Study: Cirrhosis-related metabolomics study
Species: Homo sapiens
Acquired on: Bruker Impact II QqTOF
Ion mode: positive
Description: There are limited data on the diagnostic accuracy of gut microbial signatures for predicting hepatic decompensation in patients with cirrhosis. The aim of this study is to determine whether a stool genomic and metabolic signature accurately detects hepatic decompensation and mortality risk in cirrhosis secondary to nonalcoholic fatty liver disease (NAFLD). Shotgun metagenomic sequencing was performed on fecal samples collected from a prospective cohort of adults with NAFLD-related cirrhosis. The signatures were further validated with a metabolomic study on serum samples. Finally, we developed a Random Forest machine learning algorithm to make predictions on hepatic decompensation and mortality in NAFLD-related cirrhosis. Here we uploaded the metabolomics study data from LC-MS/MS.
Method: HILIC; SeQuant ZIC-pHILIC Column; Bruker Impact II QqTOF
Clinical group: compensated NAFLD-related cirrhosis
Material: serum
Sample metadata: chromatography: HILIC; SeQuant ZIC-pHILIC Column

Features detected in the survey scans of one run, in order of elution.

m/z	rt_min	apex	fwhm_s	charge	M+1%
114.071	3.54	3.7e3	113	-	-
583.263	3.54	3.2e3	50	1	47
767.394	3.54	2.5e3	36	1	50
170.123	3.59	2.7e3	42	-	-
86.064	3.59	2.6e3	12	-	-
232.161	3.79	1.3e4	42	-	-
214.150	3.79	4.8e3	21	-	-
435.259	3.84	3.8e3	56	-	-
452.285	3.84	3.7e3	65	1	28
393.247	3.84	3.4e3	53	-	-
203.134	3.94	3.1e3	18	-	-
181.078	4.04	2.9e4	18	1	10
416.324	4.04	5.4e3	21	1	22
118.091	4.04	4.5e3	12	-	-
199.112	4.04	2.6e3	15	-	-
591.324	4.04	2.5e3	18	-	-
428.285	4.14	3.2e3	56	-	-
133.057	4.14	2.8e3	27	-	-
151.092	4.19	6.7e3	21	-	-
243.140	4.19	4.6e3	15	-	-
526.273	4.19	3.1e3	18	-	-
774.550	4.19	3.0e3	130	-	-
134.065	4.24	2.8e4	21	-	-
450.329	4.24	4.1e3	24	1	38
155.087	4.28	1.6e4	18	-	-
758.577	4.28	9.2e3	15	1	51
128.075	4.28	7.8e3	18	-	-
237.140	4.28	3.5e3	18	-	-
782.574	4.28	3.3e3	18	-	-
780.554	4.28	3.3e3	45	-	-
784.591	4.28	3.1e3	24	1	50
109.081	4.28	2.7e3	18	-	-
786.605	4.28	2.6e3	30	-	-
703.583	4.33	1.4e4	12	1	47
701.566	4.33	6.1e3	9	-	-
675.552	4.33	5.3e3	9	-	-
786.358	4.33	2.8e3	48	-	-
546.363	4.38	1.5e4	18	1	29
568.348	4.38	1.1e4	12	1	33
570.364	4.38	4.8e3	12	1	43
548.379	4.38	3.9e3	15	-	-
524.379	4.43	3.1e5	18	1	28
522.363	4.43	1.3e5	18	1	29
520.347	4.43	5.3e4	23	1	31
544.347	4.43	2.0e4	18	1	37
510.363	4.43	1.2e4	23	1	31
480.353	4.43	8.9e3	18	-	-
508.384	4.43	4.6e3	32	1	26
975.686	4.43	4.0e3	15	1	71
1003.711	4.43	3.7e3	26	-	-
496.347	4.48	1.1e6	32	1	24
991.682	4.48	2.0e5	21	1	54
494.332	4.53	1.6e4	32	1	29
989.667	4.53	8.2e3	23	1	60
482.332	4.58	7.2e3	38	1	29
963.649	4.63	3.4e3	41	1	56
171.107	4.82	6.6e3	29	-	-
206.145	4.82	4.0e3	32	-	-
189.118	4.87	8.5e3	35	-	-
203.098	4.87	4.6e3	17	-	-
185.087	4.87	3.1e3	20	-	-
930.593	4.92	3.6e3	53	-	-
223.124	4.97	4.4e3	20	-	-
180.071	5.31	1.4e4	12	-	-
105.038	5.31	8.1e3	15	-	-
155.112	5.31	4.4e3	29	-	-
173.123	5.31	3.5e3	29	-	-
153.071	5.31	2.7e3	64	-	-
945.662	5.36	7.0e3	20	1	66
450.329	5.36	6.2e3	18	1	28
239.098	5.36	3.6e3	18	-	-
243.141	5.41	4.5e4	15	1	13
758.578	5.46	1.1e4	20	1	48
784.593	5.46	3.8e3	23	1	49
786.612	5.46	3.5e3	23	1	52
806.572	5.46	2.9e3	29	2	54
760.592	5.50	4.8e3	20	1	47
209.108	5.50	4.7e3	12	-	-
782.573	5.50	4.5e3	20	1	53
760.538	5.50	2.9e3	35	2	50
146.087	5.55	5.5e3	20	-	-
704.586	5.55	5.5e3	12	-	-
701.567	5.55	4.4e3	15	-	-
214.096	5.55	3.3e3	38	-	-
675.550	5.55	2.8e3	12	1	60
1003.713	5.60	4.2e3	26	-	-
568.349	5.60	3.6e3	53	1	35
496.348	5.65	1.2e6	64	1	26
991.682	5.65	3.1e5	15	1	52
524.379	5.65	1.5e5	93	1	28
522.364	5.65	7.5e4	80	1	31
520.348	5.65	4.4e4	67	1	33
494.332	5.65	2.3e4	50	1	27
989.668	5.65	1.3e4	15	1	61
963.652	5.65	1.3e4	15	1	56
544.348	5.65	1.0e4	49	1	35
510.364	5.65	1.0e4	82	1	28
546.363	5.65	7.2e3	77	1	31
480.353	5.65	6.2e3	77	1	35
975.680	5.65	4.0e3	15	1	53
468.316	5.70	2.5e4	41	1	25
482.332	5.70	1.7e4	32	1	32
482.368	5.70	1.1e4	93	1	28
977.674	5.70	1.0e4	18	1	60
949.637	5.70	5.5e3	15	1	57
508.385	5.70	5.1e3	96	-	-
496.307	5.70	4.9e3	61	-	-
560.343	5.70	3.7e3	29	-	-
480.318	5.70	3.5e3	12	1	34
438.305	5.70	3.1e3	15	-	-
562.359	5.70	2.7e3	32	1	54
454.301	5.75	1.5e4	17	1	23
536.343	5.75	6.2e3	20	1	41
932.607	5.75	4.1e3	61	-	-
906.594	5.80	6.8e3	55	1	54
930.592	5.80	6.1e3	55	1	52
512.344	5.80	3.1e3	29	-	-
934.624	5.80	2.8e3	47	1	68
643.390	6.04	9.3e3	17	1	40
220.124	6.04	2.9e3	15	-	-
417.248	6.04	2.8e3	89	-	-
73.068	6.04	2.6e3	63	-	-
411.258	6.09	5.7e3	89	-	-
476.286	6.09	2.6e3	84	-	-
435.259	6.14	6.0e3	135	-	-
437.274	6.14	3.0e3	89	-	-
393.248	6.23	6.6e3	89	-	-
428.285	6.28	7.1e3	81	-	-
459.259	6.28	2.6e3	89	-	-
452.285	6.31	5.6e3	84	-	-
120.070	6.48	6.6e3	26	1	10
240.108	6.67	4.4e3	16	1	27
626.363	6.79	3.2e3	18	1	40
181.059	6.88	6.2e3	11	-	-
518.331	6.93	3.1e3	87	-	-
201.093	6.97	6.1e3	20	1	12
113.039	7.01	1.0e4	11	-	-
245.083	7.01	2.7e3	11	-	-
137.051	7.10	8.1e3	12	-	-
497.306	7.14	2.8e3	23	1	28
121.077	7.18	2.2e4	11	1	4
471.291	7.18	7.3e3	17	1	32
495.292	7.18	4.3e3	17	1	39
153.046	7.29	5.1e3	12	-	-
247.151	7.29	4.0e3	21	1	15
452.285	7.52	3.5e3	75	-	-
130.055	7.67	2.6e5	18	1	6
84.048	7.67	1.7e4	18	1	3
259.099	7.67	1.1e4	15	1	13
152.037	7.67	9.2e3	18	-	-
158.123	7.72	2.1e4	18	1	12
178.092	7.72	4.9e3	15	-	-
114.071	7.72	3.0e3	29	-	-
132.107	7.82	7.0e3	14	-	-
114.059	7.82	3.0e3	11	-	-
144.107	7.96	1.0e6	17	1	7
287.203	7.96	6.3e4	11	1	15
428.285	7.96	3.3e3	94	1	30
130.091	8.01	5.1e4	15	1	8
202.161	8.01	2.7e3	17	-	-
187.077	8.06	7.9e4	19	1	9
373.143	8.06	1.6e4	13	1	17
76.043	8.06	3.5e3	13	-	-
261.187	8.11	3.2e4	10	1	13
169.066	8.15	2.5e3	19	-	-
118.091	8.18	1.2e6	13	1	5
235.172	8.18	1.2e5	13	1	12
182.108	8.18	1.4e4	13	1	7
204.093	8.18	3.0e3	13	-	-
245.084	8.23	5.3e3	13	-	-
130.091	8.32	6.7e4	13	1	7
258.115	8.32	9.9e3	17	1	13
84.085	8.32	5.9e3	13	-	-
130.055	8.43	2.7e3	3	-	-
261.151	8.56	3.8e3	16	1	18
138.060	8.64	4.0e4	11	1	8
160.102	8.64	2.0e4	9	1	11
134.032	8.70	7.6e3	16	-	-
104.075	8.75	3.0e4	11	1	5
146.086	8.75	5.5e3	13	-	-
156.082	8.80	7.4e3	14	-	-
168.074	8.80	3.3e3	34	-	-
166.092	8.90	1.3e6	15	1	9
120.085	8.90	6.5e5	15	1	8
149.065	8.90	2.7e4	15	1	11
103.059	8.90	1.5e4	15	1	13
331.173	8.90	6.8e3	12	-	-
162.118	8.90	3.2e3	12	-	-
131.054	8.96	1.3e4	15	1	14
229.161	8.96	6.3e3	18	-	-
107.054	8.96	4.9e3	15	-	-
116.075	9.05	1.9e6	12	1	8
70.069	9.05	1.3e5	12	1	4
212.101	9.05	7.7e4	33	1	8
231.140	9.05	2.0e4	12	-	-
327.166	9.05	1.4e4	15	1	15
138.058	9.05	1.1e4	12	-	-
526.323	9.05	2.8e3	12	-	-
148.102	9.15	2.3e4	15	1	8
74.027	9.20	4.4e3	15	-	-
132.107	9.25	1.6e6	24	1	7
86.100	9.25	7.4e5	21	1	6
150.064	9.25	2.8e5	12	1	6
133.037	9.25	7.0e4	12	1	6
104.057	9.25	5.2e4	12	1	5
130.091	9.25	4.7e4	15	1	7
312.172	9.25	9.2e3	18	1	22
119.021	9.25	8.4e3	9	-	-
102.059	9.25	6.2e3	12	-	-
518.180	9.25	3.5e3	9	-	-
542.354	9.25	3.2e3	21	1	27
500.224	9.30	5.5e3	15	1	19
128.075	9.30	4.1e3	15	-	-
189.129	9.35	1.1e4	12	-	-
760.592	9.35	7.5e3	39	1	42
192.071	9.35	6.0e3	15	-	-
786.609	9.35	5.5e3	27	1	50
784.594	9.35	4.6e3	33	1	46
247.135	9.35	3.5e3	15	-	-
209.099	9.40	1.6e4	15	1	10
758.578	9.40	1.2e4	33	1	48
703.583	9.40	1.1e4	39	1	52
223.099	9.40	9.5e3	12	-	-
782.578	9.40	3.3e3	39	1	48
118.091	9.45	9.6e5	9	1	5
72.084	9.45	3.3e5	9	-	-
175.114	9.45	5.6e4	9	-	-
134.086	9.45	4.7e3	12	-	-
182.087	9.50	8.2e5	12	1	9
205.103	9.50	7.3e5	12	1	12
188.076	9.50	4.2e5	12	1	11
165.060	9.50	1.6e5	12	-	-
136.081	9.50	1.2e5	12	-	-
258.117	9.50	7.2e4	12	1	11
298.157	9.50	1.2e4	9	-	-
162.118	9.55	1.1e6	15	-	-
114.071	9.55	4.0e5	12	-	-
246.213	9.55	2.0e5	9	-	-
198.103	9.55	1.3e5	12	1	8
180.092	9.55	5.3e4	14	1	7
163.066	9.55	2.5e4	17	1	9
145.055	9.55	1.3e4	14	-	-
229.161	9.55	8.8e3	9	-	-
85.032	9.55	5.1e3	14	-	-
1000.237	9.55	4.2e3	9	-	-
127.044	9.55	3.7e3	17	-	-
1000.573	9.55	3.4e3	9	-	-
132.082	9.60	1.6e5	17	1	4
162.082	9.60	6.5e3	10	-	-
146.087	9.60	3.7e3	14	-	-
104.111	9.68	1.4e6	8	1	6
207.213	9.68	3.9e4	4	1	13
154.064	9.69	2.9e3	5	-	-
129.071	9.73	3.7e4	11	1	6
383.123	9.73	6.0e3	17	1	17
227.095	9.73	3.4e3	11	1	15
203.059	9.78	1.8e4	25	1	9
90.059	9.83	2.4e5	12	1	4
166.059	9.83	2.4e4	12	1	8
205.112	9.83	1.5e4	12	-	-
270.125	9.83	1.3e4	12	-	-
145.055	9.83	1.1e4	15	-	-
187.102	9.83	5.9e3	12	-	-
169.091	9.83	4.9e3	12	-	-
146.087	9.83	3.8e3	15	-	-
123.085	9.83	3.0e3	9	-	-
126.107	9.83	2.6e3	15	-	-
181.096	9.88	3.7e3	15	-	-
116.075	9.88	3.5e3	20	-	-
169.041	9.92	4.2e4	11	1	7
134.086	9.92	7.6e3	9	-	-
120.070	9.98	1.8e5	11	1	5
102.059	9.98	3.3e4	11	-	-
74.064	9.98	2.4e4	11	1	5
168.082	10.02	4.4e4	13	1	10
142.053	10.06	9.5e3	10	-	-
213.080	10.10	4.7e3	10	-	-
169.064	10.14	1.2e4	14	-	-
147.082	10.19	2.6e5	12	1	6
130.055	10.19	1.5e5	15	1	5
101.075	10.19	6.0e3	15	-	-
84.048	10.24	7.5e3	15	-	-
118.066	10.29	2.1e4	12	-	-
497.069	10.29	2.7e3	18	-	-
791.582	10.29	2.7e3	18	-	-
76.043	10.33	6.9e4	12	-	-
713.076	10.33	1.7e4	21	1	24
212.101	10.33	1.4e4	18	1	9
711.079	10.33	1.4e4	21	1	25
605.072	10.33	9.7e3	21	1	61
185.087	10.33	8.2e3	12	-	-
203.059	10.33	7.7e3	12	-	-
658.076	10.33	7.4e3	18	1	13
709.083	10.33	7.2e3	21	1	25
717.070	10.33	7.0e3	21	-	-
662.069	10.33	5.7e3	21	-	-
203.097	10.33	5.2e3	12	-	-
179.045	10.33	4.9e3	15	-	-
609.066	10.33	4.9e3	21	1	30
603.074	10.33	4.3e3	18	-	-
793.579	10.33	4.1e3	18	1	77
604.074	10.33	3.7e3	18	-	-
792.579	10.33	3.1e3	18	-	-
115.091	10.38	6.2e3	15	-	-
141.060	10.38	6.2e3	15	-	-
177.082	10.38	4.0e3	12	-	-
656.079	10.38	3.9e3	18	-	-
499.065	10.38	3.9e3	18	-	-
137.076	10.38	3.4e3	15	-	-
113.064	10.38	3.3e3	12	-	-
167.076	10.38	3.1e3	12	-	-
719.068	10.38	3.0e3	21	-	-
501.063	10.38	2.8e3	18	-	-
130.114	10.43	2.4e5	15	1	5
126.027	10.43	2.1e4	12	-	-
115.043	10.43	5.2e3	12	-	-
176.109	10.49	7.9e4	11	1	8
159.082	10.49	5.9e4	11	1	5
133.066	10.49	4.4e4	11	1	5
87.059	10.49	5.7e3	11	-	-
113.076	10.49	4.7e3	8	-	-
116.039	10.49	3.6e3	11	-	-
148.080	10.54	1.2e4	8	-	-
148.066	10.57	9.7e5	15	1	5
130.055	10.57	2.1e5	15	1	6
102.059	10.57	7.6e4	15	1	4
84.048	10.57	3.5e4	15	1	4
131.039	10.57	4.1e3	12	-	-
106.054	10.62	2.8e4	15	1	5
310.121	10.64	1.4e4	21	1	14
294.162	10.64	8.5e3	24	1	13
170.048	10.64	6.7e3	18	1	10
280.146	10.69	1.0e4	21	1	10
276.151	10.69	3.6e3	21	-	-
328.146	10.69	3.0e3	16	-	-
292.110	10.69	3.0e3	24	-	-
195.038	10.74	1.7e4	9	-	-
262.135	10.74	5.0e3	24	1	15
234.104	10.74	2.9e3	28	-	-
223.100	10.74	2.6e3	16	-	-
252.115	10.74	2.6e3	28	-	-
134.050	10.79	2.0e4	12	1	7
116.039	10.79	5.1e3	12	-	-
88.043	10.79	4.2e3	19	-	-
156.032	10.83	2.7e3	13	-	-
191.073	10.88	2.6e3	8	-	-
203.059	10.92	5.8e3	9	1	12
383.124	10.92	2.7e3	7	-	-
241.038	12.04	3.9e3	14	-	-
157.085	12.18	4.1e3	58	-	-
156.082	12.40	4.9e4	66	-	-
178.065	12.49	5.0e3	52	-	-
170.098	12.65	1.3e4	41	-	-
110.076	12.65	8.2e3	62	-	-
111.060	12.71	4.4e3	101	-	-
133.033	12.81	2.2e4	8	-	-
315.238	12.81	3.7e3	14	1	27
310.200	12.83	2.8e3	12	-	-
170.098	13.00	1.2e4	30	-	-
170.098	13.06	1.2e4	30	-	-
178.065	13.23	3.9e3	85	-	-
118.091	13.87	6.1e3	383	-	-
246.213	14.43	2.6e3	290	-	-
203.156	14.45	9.4e3	22	1	12
189.166	14.56	3.8e3	21	-	-
175.150	14.73	2.7e3	13	-	-
161.134	15.39	4.8e3	15	1	10
309.172	15.72	4.9e3	25	1	20
293.225	16.10	9.2e3	21	1	18
129.107	16.10	6.4e3	18	-	-
147.118	16.16	3.7e5	17	1	7
130.091	16.16	1.2e5	17	1	7
84.085	16.17	1.1e4	17	1	10
169.100	16.19	6.5e3	22	1	13
337.179	16.41	2.6e3	17	1	18
133.102	16.58	7.1e4	18	1	8
116.075	16.58	4.0e4	18	1	6
115.091	16.58	1.2e4	18	-	-
189.141	16.62	6.2e3	18	-	-
265.193	16.62	3.7e3	15	-	-
70.069	16.62	3.4e3	16	-	-
155.084	16.65	2.7e3	19	-	-
349.237	16.99	4.3e3	10	-	-
371.220	17.03	7.0e3	11	1	18
175.125	17.04	1.6e5	19	1	7
130.102	17.04	5.3e3	14	-	-
197.107	17.13	2.7e4	18	1	9
179.096	17.18	4.7e3	14	-	-
486.984	17.18	3.8e3	15	-	-
814.999	17.18	2.7e3	27	-	-
568.988	17.18	2.7e3	15	-	-
219.089	17.23	1.9e4	21	1	11
383.096	17.23	8.0e3	18	1	17
547.103	17.23	4.3e3	18	-	-
465.099	17.23	3.9e3	18	-	-
301.092	17.23	3.7e3	18	-	-
629.106	17.23	3.3e3	18	1	18
90.980	17.28	5.2e3	65	-	-
583.003	17.33	1.8e4	56	1	17
418.996	17.38	1.8e4	57	-	-
